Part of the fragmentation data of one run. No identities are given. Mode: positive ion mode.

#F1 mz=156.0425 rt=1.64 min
m/z | Abund
72.938 | 127
74.097 | 183
90.948 | 74
113.964 | 209
115.964 | 19
126.956 | 17
130.063 | 142
131.974 | 130
132.959 | 15
156.042 | 1000

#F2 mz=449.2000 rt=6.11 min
m/z | Abund
154.942 | 235
172.953 | 699
190.963 | 294
210.968 | 391
228.979 | 472
246.990 | 36
313.205 | 62
393.172 | 103
431.189 | 109
449.198 | 1000

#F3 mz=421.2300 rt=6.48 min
m/z | Abund
146.982 | 246
221.056 | 69
321.144 | 257
330.036 | 46
421.234 | 1000

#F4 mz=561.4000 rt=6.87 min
m/z | Abund
62.967 | 35
104.107 | 325
108.942 | 37
136.985 | 39
205.968 | 43
299.061 | 41
342.988 | 45
561.398 | 1000

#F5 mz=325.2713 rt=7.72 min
m/z | Abund
62.060 | 21
71.959 | 23
92.061 | 20
164.095 | 21
169.023 | 24
240.769 | 24
325.271 | 1000

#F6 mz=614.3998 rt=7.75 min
m/z | Abund
55.935 | 96
90.948 | 88
151.977 | 113
275.073 | 131
277.088 | 133
278.097 | 132
295.098 | 115
332.143 | 145
334.159 | 1000
335.163 | 137

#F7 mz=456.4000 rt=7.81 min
m/z | Abund
85.029 | 1000
240.904 | 74
406.939 | 69
431.114 | 74

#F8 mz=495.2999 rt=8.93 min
m/z | Abund
104.107 | 125
158.012 | 65
184.074 | 126
362.133 | 83
495.301 | 1000

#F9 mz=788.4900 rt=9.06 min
m/z | Abund
86.096 | 53
125.000 | 26
184.074 | 1000
185.076 | 135
309.152 | 28
311.166 | 120
329.179 | 82
352.194 | 49
372.222 | 32
608.433 | 100

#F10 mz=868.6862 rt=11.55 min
m/z | Abund
57.949 | 59
200.968 | 74
331.225 | 66
509.384 | 81
814.476 | 102
868.686 | 1000

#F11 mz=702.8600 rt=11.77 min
m/z | Abund
90.977 | 534
158.964 | 673
226.952 | 1000
294.940 | 23
362.927 | 125

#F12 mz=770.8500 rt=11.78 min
m/z | Abund
90.977 | 478
158.964 | 595
226.952 | 1000
294.939 | 37
362.927 | 153
430.915 | 63

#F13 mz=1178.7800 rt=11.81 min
m/z | Abund
90.977 | 279
158.964 | 377
226.952 | 1000
362.929 | 146
430.915 | 136
498.903 | 62

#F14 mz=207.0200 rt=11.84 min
m/z | Abund
115.964 | 1000
116.972 | 65
133.975 | 428
156.991 | 46
165.991 | 66
184.002 | 121

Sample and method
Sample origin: Mus musculus
Acquired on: Q Exactive
Study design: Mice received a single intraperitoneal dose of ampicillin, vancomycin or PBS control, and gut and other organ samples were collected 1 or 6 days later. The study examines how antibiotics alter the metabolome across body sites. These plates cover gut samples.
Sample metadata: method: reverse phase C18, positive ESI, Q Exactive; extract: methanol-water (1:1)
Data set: ABX 3D Mouse Plates 1-16
